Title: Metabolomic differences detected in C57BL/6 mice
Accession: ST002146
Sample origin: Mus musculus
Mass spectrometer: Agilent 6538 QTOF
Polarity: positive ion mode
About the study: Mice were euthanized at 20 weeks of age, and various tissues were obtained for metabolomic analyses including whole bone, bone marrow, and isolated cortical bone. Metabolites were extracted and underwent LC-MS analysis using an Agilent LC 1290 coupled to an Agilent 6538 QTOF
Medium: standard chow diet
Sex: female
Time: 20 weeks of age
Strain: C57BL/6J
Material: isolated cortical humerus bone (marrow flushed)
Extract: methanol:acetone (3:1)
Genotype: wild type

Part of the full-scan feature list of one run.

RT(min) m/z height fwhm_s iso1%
2.69 862.775 2.5e3 25 -
2.69 523.915 2.3e3 18 -
2.69 845.787 2.3e3 15 -
2.69 974.795 2.2e3 8 -
2.69 304.171 2.1e3 19 -
2.69 591.900 2.0e3 14 -
2.69 981.765 1.7e3 8 -
2.69 965.800 1.7e3 11 -
2.69 497.308 1.6e3 8 -
2.69 1049.750 1.5e3 7 -
2.69 611.314 1.5e3 15 -
2.69 871.803 1.4e3 8 -
2.69 1016.803 1.2e3 8 -
2.71 566.880 5.8e3 10 -
2.71 787.831 5.1e3 11 -
2.71 540.878 4.8e3 10 -
2.71 702.850 4.6e3 11 -
2.71 370.951 4.5e3 12 -
2.71 233.151 4.1e3 22 -
2.71 472.898 3.9e3 12 -
2.71 770.841 3.8e3 7 -
2.71 438.937 3.4e3 14 -
2.71 838.824 3.3e3 10 -
2.71 352.890 3.1e3 10 -
2.71 641.833 2.6e3 8 -
2.71 506.924 2.5e3 7 -
2.71 744.858 2.3e3 12 -
2.71 353.910 2.0e3 22 -
2.71 1127.759 1.8e3 11 -
2.71 314.187 1.8e3 14 -
2.71 242.922 1.7e3 10 -
2.71 121.964 1.6e3 15 -
2.71 880.820 1.4e3 7 -
2.71 863.843 1.3e3 11 -
2.71 896.787 1.2e3 5 -
2.73 336.918 5.0e3 8 -
2.73 634.865 4.6e3 11 -
2.73 316.980 4.0e3 11 -
2.73 624.846 2.9e3 14 -
2.73 155.067 2.4e3 53 -
2.73 556.298 2.4e3 15 -
2.73 507.128 2.3e3 10 -
2.73 453.157 2.2e3 5 -
2.73 906.809 2.1e3 5 -
2.73 760.812 2.0e3 7 -
2.73 541.348 1.9e3 12 -
2.73 519.324 1.9e3 15 -
2.73 493.113 1.2e3 16 -
2.75 133.956 2.6e3 38 -
2.75 268.257 2.1e3 67 -
2.75 596.334 1.4e3 12 -
2.78 449.021 3.3e3 11 -
2.78 338.958 2.9e3 7 -
2.78 719.945 2.4e3 12 -
2.78 257.069 1.1e3 12 -
2.80 523.812 5.8e3 10 -
2.80 280.084 5.3e3 12 -
2.80 729.382 3.7e3 10 42
2.80 335.159 3.4e3 14 -
2.80 573.940 3.2e3 11 -
2.80 119.123 2.4e3 113 -
2.82 649.291 5.7e3 10 24
2.82 600.963 4.3e3 16 -
2.82 729.373 3.1e3 11 50
2.82 517.344 3.0e3 12 -
2.82 119.006 2.6e3 20 -
2.82 522.944 2.5e3 16 -
2.82 726.905 2.3e3 16 -
2.82 889.897 2.2e3 11 -
2.82 303.135 1.8e3 61 -
2.82 505.219 1.8e3 10 -
2.82 190.155 1.6e3 12 -
2.82 923.891 1.3e3 8 -
2.82 845.886 1.3e3 5 -
2.82 1025.865 1.3e3 12 -
2.85 595.332 6.3e3 19 58
2.85 532.973 5.9e3 16 -
2.85 464.982 5.1e3 15 -
2.85 377.146 4.2e3 10 -
2.85 285.000 3.8e3 12 -
2.85 250.075 3.7e3 8 -
2.85 668.943 3.6e3 11 -
2.85 437.969 3.3e3 12 -
2.85 753.921 3.1e3 10 -
2.85 736.934 3.1e3 14 -
2.85 511.311 2.9e3 10 59
2.85 527.815 2.9e3 10 -
2.85 804.917 2.7e3 11 -
2.85 685.933 2.6e3 15 -
2.85 512.318 2.5e3 10 48
2.85 1037.587 2.4e3 10 72
2.85 658.915 2.3e3 14 -
2.85 1016.655 2.1e3 10 62
2.85 872.903 2.0e3 11 -
2.85 592.857 1.7e3 23 -
2.85 928.608 1.7e3 10 -
2.85 743.899 1.6e3 15 -
2.85 363.195 1.5e3 8 -
2.85 476.800 1.5e3 5 -
2.85 974.871 1.4e3 10 -
2.85 930.862 1.3e3 8 -
2.85 231.117 1.2e3 8 -
2.85 196.128 1.2e3 8 -
2.87 248.060 4.3e3 11 -
2.87 486.264 2.5e3 7 -
2.87 275.107 2.4e3 14 -
2.87 592.848 2.3e3 15 -
2.87 590.936 2.3e3 22 -
2.87 821.908 2.2e3 11 -
2.87 111.040 2.2e3 25 -
2.87 431.103 2.0e3 19 -
2.87 563.366 1.9e3 16 -
2.87 949.538 1.9e3 11 -
2.87 178.154 1.8e3 23 -
2.87 131.006 1.7e3 10 -
2.87 259.108 1.7e3 56 -
2.87 705.573 1.7e3 14 -
2.87 794.894 1.7e3 11 -
2.87 906.887 1.6e3 12 -
2.87 274.271 1.5e3 27 -
2.87 879.870 1.3e3 10 -
2.87 1042.863 1.2e3 12 -
2.87 503.009 1.2e3 10 -
2.89 495.827 5.2e3 18 26
2.89 369.980 5.1e3 23 -
2.89 260.925 4.0e3 16 -
2.89 278.225 3.3e3 48 -
2.89 328.917 3.2e3 22 -
2.89 506.290 3.1e3 12 42
2.89 973.617 2.7e3 16 51
2.89 499.303 2.6e3 5 -
2.89 549.967 2.4e3 12 -
2.89 306.151 1.9e3 12 -
2.89 838.905 1.9e3 8 -
2.89 596.342 1.9e3 10 -
2.89 317.116 1.8e3 46 -
2.89 273.160 1.7e3 41 -
2.89 721.570 1.4e3 14 -
2.89 246.136 1.2e3 7 -
2.89 811.879 1.1e3 8 -
2.91 277.124 3.9e3 14 -
2.91 617.850 3.7e3 18 -
2.91 617.953 3.1e3 12 -
2.91 1066.644 2.4e3 15 -
2.91 282.271 2.1e3 18 -
2.91 375.015 2.0e3 16 -
2.91 607.923 1.9e3 10 -
2.91 371.977 1.8e3 20 -
2.91 129.051 1.8e3 14 -
2.91 260.066 1.6e3 8 -
2.91 347.138 1.6e3 11 -
2.91 319.132 1.5e3 15 -
2.91 268.097 1.4e3 25 -
2.91 265.020 1.1e3 10 -
2.94 192.941 4.6e3 14 -
2.94 277.118 4.4e3 19 -
2.94 290.043 3.2e3 15 -
2.94 539.359 3.0e3 15 -
2.94 359.183 2.9e3 18 -
2.94 250.900 2.9e3 12 -
2.94 233.911 2.3e3 15 -
2.94 480.018 1.9e3 33 -
2.94 386.873 1.8e3 12 -
2.96 221.035 6.7e3 41 -
2.96 387.140 4.0e3 22 -
2.96 277.917 3.9e3 10 -
2.96 545.824 3.7e3 8 -
2.96 335.872 3.3e3 11 -
2.96 345.902 2.6e3 11 -
2.96 433.070 2.5e3 34 -
2.96 481.978 2.4e3 20 -
2.96 413.891 2.3e3 15 -
2.96 702.924 2.2e3 10 -
2.96 420.853 2.1e3 7 -
2.96 318.884 2.0e3 14 -
2.96 327.996 1.7e3 18 -
2.96 556.355 1.2e3 12 -
2.96 615.363 1.2e3 8 -
2.98 576.376 6.6e3 20 56
2.98 123.939 4.7e3 18 -
2.98 573.899 2.6e3 8 95
2.98 168.097 2.4e3 64 -
2.98 548.842 2.2e3 16 -
2.98 559.312 1.8e3 10 -
2.98 399.305 1.4e3 16 -
2.98 412.971 1.3e3 5 -
3.00 157.136 6.6e3 11 -
3.00 551.322 4.8e3 16 -
3.00 562.360 4.4e3 19 -
3.00 144.977 4.3e3 67 -
3.00 549.828 4.2e3 8 60
3.00 350.125 3.1e3 18 -
3.00 263.019 3.1e3 25 -
3.00 282.043 2.9e3 8 -
3.00 693.321 2.5e3 15 -
3.00 448.144 2.3e3 11 -
3.00 295.147 1.7e3 16 -
3.00 268.091 1.5e3 10 -
3.00 511.264 1.3e3 8 -
3.03 542.838 4.8e3 18 34
3.03 379.188 4.3e3 12 -
3.03 169.032 4.1e3 27 -
3.03 442.120 4.0e3 11 -
3.03 1065.643 3.8e3 16 -
3.03 509.276 3.0e3 10 -
3.03 188.050 2.7e3 11 -
3.03 619.303 2.7e3 5 -
3.03 263.025 2.5e3 11 -
3.03 993.564 2.3e3 11 -
3.03 559.880 2.2e3 7 -
3.03 282.277 2.1e3 14 -
3.03 307.108 1.9e3 23 -
3.03 533.326 1.8e3 8 -
3.03 539.860 1.8e3 12 -
3.03 570.355 1.8e3 11 -
3.03 502.167 1.5e3 8 -
3.03 375.156 1.2e3 7 -
3.03 340.278 1.2e3 7 -
3.05 336.064 4.1e3 15 -
3.05 161.101 3.1e3 14 -
3.05 478.313 2.9e3 14 -
3.05 560.292 2.9e3 10 -
3.05 518.342 2.9e3 14 -
3.05 426.150 2.5e3 7 -
3.05 555.855 2.1e3 7 -
3.05 285.183 1.7e3 33 -
3.05 638.208 1.7e3 12 -
3.05 1081.616 1.6e3 12 81
3.05 315.156 1.6e3 10 -
3.05 489.298 1.6e3 16 -
3.05 531.857 1.5e3 12 -
3.05 1067.649 1.3e3 14 -
3.05 625.202 1.3e3 8 -
3.07 567.253 6.6e3 7 30
3.07 333.112 5.4e3 19 -
3.07 617.340 4.3e3 19 -
3.07 561.197 4.3e3 12 -
3.07 507.128 3.4e3 11 -
3.07 562.863 3.4e3 18 -
3.07 553.807 3.0e3 11 -
3.07 213.139 2.6e3 29 -
3.07 611.194 2.5e3 8 -
3.07 663.324 2.4e3 8 -
3.07 625.333 1.7e3 12 -
3.07 643.288 1.7e3 14 -
3.07 624.194 1.4e3 10 -
3.07 162.992 1.2e3 18 -
3.07 524.122 1.1e3 12 -
3.09 439.141 5.6e3 8 -
3.09 425.131 5.1e3 10 -
3.09 528.302 4.6e3 14 58
3.09 575.216 3.8e3 11 -
3.09 456.131 3.1e3 14 -
3.09 313.116 3.0e3 26 -
3.09 773.402 3.0e3 11 -
3.09 570.853 2.2e3 18 -
3.09 534.331 1.9e3 15 -
3.09 597.175 1.9e3 8 -
3.09 153.116 1.9e3 26 -
3.09 398.193 1.5e3 10 -
3.09 643.279 1.5e3 14 -
3.09 301.895 1.3e3 20 -
3.12 493.113 4.6e3 8 -
3.12 459.270 3.3e3 11 -
3.12 547.181 2.2e3 7 -
3.12 1017.647 1.6e3 12 -
3.12 244.186 1.4e3 20 -
3.14 330.148 4.7e3 14 -
3.14 707.357 2.2e3 7 -
3.14 142.945 2.0e3 26 -
3.14 479.097 2.0e3 11 -
3.14 144.062 1.8e3 10 -
3.14 571.843 1.4e3 8 -
3.14 507.324 1.2e3 12 -
3.16 549.241 5.0e3 10 -
3.16 342.070 2.9e3 12 -
3.16 346.012 2.6e3 5 -
3.16 503.235 1.8e3 8 -
3.16 300.211 1.6e3 18 -
3.16 411.108 1.5e3 15 -
3.16 385.287 1.2e3 40 -
3.16 1023.622 1.1e3 12 -
3.19 573.332 3.8e3 15 102
3.19 606.372 3.5e3 15 74
3.19 270.969 1.7e3 15 -
3.19 208.152 1.2e3 10 -
3.21 455.047 4.0e3 42 -
3.21 302.965 3.6e3 25 -
3.21 110.093 3.1e3 20 -
3.21 389.243 2.2e3 12 -
3.21 595.918 1.8e3 8 -
3.21 437.867 1.6e3 8 -
3.21 546.921 1.3e3 7 -
3.21 231.117 1.2e3 18 -
3.23 521.252 6.4e3 10 -
3.23 1021.616 5.8e3 16 53
3.23 550.318 5.1e3 18 -
3.23 164.925 3.8e3 49 -
3.23 573.340 3.7e3 11 103
3.23 1037.590 1.6e3 14 -
3.23 779.895 1.2e3 8 -
3.25 639.360 4.3e3 14 60
3.25 278.231 3.6e3 25 -
3.25 178.080 2.6e3 11 -
3.25 709.912 2.3e3 15 -
3.25 641.930 2.1e3 26 -
3.25 165.139 2.0e3 12 -
3.25 287.000 1.9e3 40 -
3.25 617.927 1.8e3 7 -
3.25 577.863 1.7e3 12 -
3.25 1109.665 1.6e3 14 84
3.25 321.965 1.6e3 15 -
3.25 126.973 1.5e3 15 -
3.25 464.885 1.5e3 15 -
3.25 438.937 1.3e3 16 -
3.25 711.915 1.2e3 14 -
3.28 128.104 3.5e3 18 -
3.28 539.852 3.0e3 14 54
3.28 423.218 2.8e3 10 -
3.28 111.088 2.6e3 20 -
3.28 106.955 2.5e3 33 -
3.28 647.343 2.4e3 11 -
3.28 777.906 2.1e3 18 -
3.28 370.951 2.0e3 22 -
3.28 555.855 1.6e3 10 -
3.28 315.168 1.3e3 15 -
3.30 437.183 4.3e3 15 -
3.30 316.132 4.0e3 14 -
3.30 104.958 3.8e3 93 -
3.30 583.973 3.4e3 18 -
3.30 249.025 3.0e3 30 -
3.30 133.956 2.9e3 34 -
3.30 600.323 2.6e3 12 -
3.30 621.408 2.6e3 15 -
3.30 342.965 2.5e3 22 -
3.30 1066.643 1.9e3 10 -
3.30 736.831 1.5e3 22 -
3.30 694.925 1.5e3 20 -
3.30 855.920 1.5e3 15 -
3.30 737.350 1.4e3 10 -
3.30 872.907 1.3e3 10 -
3.32 321.111 5.5e3 25 -
3.32 671.337 5.4e3 30 41
3.32 151.126 5.4e3 113 -
3.32 502.003 3.8e3 46 31
3.32 364.024 3.1e3 26 -
3.32 209.036 3.1e3 29 -
3.32 420.212 2.9e3 10 -
3.32 347.164 2.6e3 8 -
3.32 650.852 2.0e3 10 -
3.32 189.134 1.6e3 54 -
3.32 1008.780 1.4e3 16 -
3.32 186.907 1.4e3 23 -
3.32 159.152 1.3e3 18 -
3.34 285.006 3.9e3 40 -
3.34 420.975 3.6e3 19 -
3.34 242.277 2.8e3 20 -
3.34 277.124 2.7e3 11 -
3.34 354.990 2.6e3 34 -
3.34 282.271 2.4e3 18 -
3.34 490.961 1.9e3 20 -
3.34 121.964 1.5e3 33 -
3.34 779.905 1.3e3 16 -
3.37 608.969 4.9e3 25 -
3.37 131.959 4.8e3 86 -
3.37 550.816 3.1e3 12 -
3.37 163.125 2.2e3 67 -
3.37 256.957 2.1e3 40 -
3.37 240.230 1.8e3 20 -
3.37 196.128 1.2e3 14 -
3.39 548.353 5.0e3 12 -
3.39 719.843 3.4e3 27 -
3.39 651.855 3.3e3 16 -
3.39 270.975 1.9e3 10 -
3.39 974.803 1.8e3 23 -
3.39 153.116 1.5e3 19 -
3.41 566.979 6.2e3 30 19
3.41 217.097 6.0e3 10 -
3.41 541.841 4.9e3 11 -
3.41 628.389 3.6e3 16 52
3.41 337.021 3.5e3 11 -
3.41 578.306 2.6e3 14 89
3.41 625.959 1.5e3 14 -
3.41 1081.614 1.5e3 10 -
3.44 1065.643 3.5e3 14 -
3.44 585.866 3.3e3 18 -
3.44 106.952 3.2e3 18 -
3.44 692.927 3.1e3 26 -
3.44 422.975 1.6e3 26 -
3.46 595.349 3.4e3 11 -
3.46 328.059 2.1e3 11 -
3.46 880.815 2.0e3 22 -
3.46 1006.762 1.8e3 19 -
3.46 622.336 1.6e3 10 -
3.46 467.242 1.6e3 14 -
3.48 606.389 5.4e3 15 81
3.48 305.154 4.3e3 20 -
3.48 227.158 3.1e3 87 -
3.48 838.824 3.1e3 20 -
3.48 661.372 2.8e3 10 -
